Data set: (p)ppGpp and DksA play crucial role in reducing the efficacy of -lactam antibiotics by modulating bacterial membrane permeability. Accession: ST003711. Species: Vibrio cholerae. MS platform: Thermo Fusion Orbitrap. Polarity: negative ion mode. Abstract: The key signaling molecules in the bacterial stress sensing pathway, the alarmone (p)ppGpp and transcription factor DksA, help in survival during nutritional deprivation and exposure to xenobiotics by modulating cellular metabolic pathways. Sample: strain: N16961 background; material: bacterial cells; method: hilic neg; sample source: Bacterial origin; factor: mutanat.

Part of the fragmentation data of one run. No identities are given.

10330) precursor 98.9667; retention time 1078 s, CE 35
52.9173 241,
59.0134 316,
60.9927 999,
92.9001 273,
96.0639 228

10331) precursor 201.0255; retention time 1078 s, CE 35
59.0135 999,
72.0494 138,
73.0622 152,
75.9103 169,
81.0160 144,
181.9263 170

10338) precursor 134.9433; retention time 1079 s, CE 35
59.0134 999,
99.9253 579,
106.0626 450,
112.0339 447

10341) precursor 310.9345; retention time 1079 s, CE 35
55.9854 254,
59.0133 999,
69.0993 276,
90.9160 264,
131.8894 274,
281.2147 284,
294.9594 328

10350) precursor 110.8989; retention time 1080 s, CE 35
50.4548 954,
54.4397 920,
64.2416 792,
76.2925 850,
76.6079 937,
79.8979 999,
91.0199 941,
107.6789 867

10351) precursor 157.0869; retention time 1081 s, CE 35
59.0135 999

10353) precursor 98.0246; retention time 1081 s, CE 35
51.5590 883,
59.4391 919,
62.1111 884,
62.1287 953,
65.9465 999,
72.9426 860,
81.0426 861

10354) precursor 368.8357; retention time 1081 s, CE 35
52.0068 833,
63.0865 931,
66.9584 919,
70.9457 803,
77.9398 742,
88.1236 999,
129.9653 841,
215.0999 910,
237.0639 902,
237.1294 983,
248.2485 871

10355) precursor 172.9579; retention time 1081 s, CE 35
51.0931 381,
65.5864 443,
78.8818 446,
102.7188 500,
126.1208 456,
133.5727 573,
144.7303 468,
154.9467 999

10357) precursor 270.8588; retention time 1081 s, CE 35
84.0466 921,
108.8041 999,
109.9542 858,
135.1054 997,
173.6200 904,
239.4865 980

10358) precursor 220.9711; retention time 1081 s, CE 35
59.0134 999,
61.9958 560,
92.8590 680,
99.0366 590,
149.9730 768,
149.9979 788

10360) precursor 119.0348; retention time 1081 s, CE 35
59.0135 999

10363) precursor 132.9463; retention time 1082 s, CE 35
50.8876 165,
55.3726 185,
59.0135 999,
67.5271 167,
74.3863 179,
83.9016 158,
93.4509 189,
123.9735 193

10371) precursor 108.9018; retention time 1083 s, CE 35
51.3250 778,
53.6804 659,
53.8249 650,
58.1581 671,
61.5857 695,
62.1426 999,
76.0267 809,
91.6149 728

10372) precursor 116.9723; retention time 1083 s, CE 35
59.0133 999,
73.0290 386,
99.9251 388

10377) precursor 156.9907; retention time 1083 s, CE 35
59.0135 999

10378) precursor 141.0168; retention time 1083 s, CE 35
59.0135 999

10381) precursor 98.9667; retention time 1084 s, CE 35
59.0133 452,
59.8043 323,
60.9926 999,
67.2810 294,
80.0493 349,
84.2905 344,
92.6831 315

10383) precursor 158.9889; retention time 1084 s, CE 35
59.0135 999,
60.0167 24,
61.0176 59

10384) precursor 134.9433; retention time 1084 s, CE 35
51.0474 351,
52.9786 371,
59.0133 999

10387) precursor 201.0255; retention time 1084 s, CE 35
56.8991 137,
59.0135 999,
85.0008 131,
174.8094 144

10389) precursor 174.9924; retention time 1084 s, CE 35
59.0135 999,
59.8036 170,
62.3273 190,
85.9749 179,
93.3065 155,
97.5679 159,
149.3811 170

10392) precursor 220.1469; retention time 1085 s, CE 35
59.0133 516,
59.9355 269,
79.9112 214,
103.1088 233,
148.0521 353,
166.9834 280,
172.0034 274,
200.0470 233,
220.1464 999

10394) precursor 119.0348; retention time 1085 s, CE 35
59.0135 999

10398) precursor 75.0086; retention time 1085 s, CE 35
50.8769 315,
56.0860 351,
57.5674 350,
62.8910 361,
65.3180 365,
72.2296 371,
75.0083 999

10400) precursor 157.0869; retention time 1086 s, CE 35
59.0135 999

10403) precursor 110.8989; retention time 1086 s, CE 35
50.8967 643,
51.7871 665,
55.7630 676,
56.1706 999,
71.6435 901,
81.5427 765,
86.2410 816,
95.8237 736,
96.1280 745,
96.1567 770,
97.2726 744

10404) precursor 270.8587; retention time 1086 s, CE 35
59.0133 999,
66.9803 810,
101.0245 822,
174.1012 772,
194.8237 969,
255.0029 872

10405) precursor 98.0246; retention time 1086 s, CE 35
69.4374 999,
98.0242 942

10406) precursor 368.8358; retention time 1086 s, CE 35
70.9654 663,
116.0173 660,
132.9460 999,
137.1569 740,
215.7586 896,
275.7674 726,
348.3967 824

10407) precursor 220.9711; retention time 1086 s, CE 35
59.0134 999,
63.0795 471,
83.0413 434,
166.9832 555

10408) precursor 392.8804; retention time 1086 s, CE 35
59.0134 999,
63.0790 231,
64.0516 282,
75.0224 261,
130.8598 241,
156.9904 453,
168.9233 281,
194.9020 248,
298.8287 297

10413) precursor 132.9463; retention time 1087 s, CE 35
56.0661 170,
59.0135 999,
80.1160 142,
88.0383 141

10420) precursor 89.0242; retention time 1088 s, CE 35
52.8080 430,
53.1399 397,
56.7180 485,
63.4889 376,
89.0240 999

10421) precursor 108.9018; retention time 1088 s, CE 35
51.1183 922,
52.4964 942,
56.2914 999,
75.6065 970,
88.4293 987,
90.0901 922,
94.9731 976,
103.2315 988

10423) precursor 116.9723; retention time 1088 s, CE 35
59.0133 999,
60.9540 299,
73.0289 425,
89.0623 276

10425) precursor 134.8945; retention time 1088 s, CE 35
50.9957 426,
59.0134 862,
100.9297 504,
134.8943 999

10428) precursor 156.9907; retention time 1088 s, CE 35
59.0135 999

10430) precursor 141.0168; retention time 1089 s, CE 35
59.0135 999

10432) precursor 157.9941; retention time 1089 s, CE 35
59.0135 999,
60.0168 294

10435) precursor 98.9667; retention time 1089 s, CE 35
57.2250 245,
59.0135 344,
60.9926 999,
62.7907 266,
71.1381 274,
73.3714 266,
76.3359 260,
90.0725 320

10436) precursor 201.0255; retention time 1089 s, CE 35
59.0135 999,
78.0023 178,
102.8524 177,
104.8957 154,
146.8418 162,
183.8195 156

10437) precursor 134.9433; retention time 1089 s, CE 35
58.7798 426,
59.0134 999,
75.7992 379,
99.8980 438

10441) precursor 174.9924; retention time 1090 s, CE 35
53.8957 137,
54.1716 145,
57.3744 161,
59.0135 999,
69.1560 130,
74.4737 149,
79.7312 157,
90.5037 137,
93.8258 158,
95.4628 139,
97.2733 137,
97.5068 141,
100.7855 156,
105.3655 147,
113.0406 144,
139.4572 150,
145.5853 138

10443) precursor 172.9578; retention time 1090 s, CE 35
77.0782 609,
148.1318 618,
149.9795 680,
149.9979 999,
150.0042 808,
150.0104 799,
154.9467 971,
168.9782 699

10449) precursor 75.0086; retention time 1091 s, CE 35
52.9860 186,
53.3982 228,
55.2759 159,
58.6254 184,
62.2534 164,
66.2551 179,
70.5212 163,
72.4478 182,
75.0084 999

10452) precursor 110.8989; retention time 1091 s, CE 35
69.0933 999,
74.0021 928,
91.0259 916

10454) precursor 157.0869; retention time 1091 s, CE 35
59.0135 999

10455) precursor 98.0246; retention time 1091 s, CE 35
58.2262 986,
60.9927 926,
65.3954 900,
66.0117 999,
66.5863 856,
69.1517 841,
92.5775 898

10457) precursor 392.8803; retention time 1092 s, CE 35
59.0133 999,
67.0279 281,
84.0189 351,
110.0339 266,
156.9902 354,
173.1153 282,
250.7829 294,
325.1719 347

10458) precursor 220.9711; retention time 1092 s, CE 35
59.0134 999,
69.0327 494,
75.0558 441

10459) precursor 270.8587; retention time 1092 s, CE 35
66.0543 814,
85.0892 941,
95.0427 930,
124.9590 999,
136.0310 982

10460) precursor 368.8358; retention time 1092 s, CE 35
76.0451 606,
120.9372 713,
132.9457 954,
134.0471 626,
149.9858 999,
149.9981 968,
188.8309 651,
205.1478 583,
237.2837 610

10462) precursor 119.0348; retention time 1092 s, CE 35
59.0135 999

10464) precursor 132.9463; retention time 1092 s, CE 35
59.0135 999,
92.9567 189,
115.0033 155,
116.9293 208

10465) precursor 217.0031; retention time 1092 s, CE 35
59.0135 999,
87.9389 61,
174.9918 228,
217.0025 101

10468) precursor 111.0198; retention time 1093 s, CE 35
77.0178 618,
82.0663 653,
96.9096 583,
98.1076 537,
111.0195 999

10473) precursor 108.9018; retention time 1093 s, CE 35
50.0337 735,
50.4202 789,
60.4032 999,
64.0777 732,
79.5373 704,
84.3094 727,
87.5499 767,
88.5328 789,
94.3404 675,
98.6381 699

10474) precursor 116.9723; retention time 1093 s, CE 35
56.9939 325,
59.0134 999,
63.0373 462,
68.0547 340,
99.9250 386

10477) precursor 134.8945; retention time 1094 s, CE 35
59.0133 999,
89.0610 467,
92.0249 549,
104.9793 449
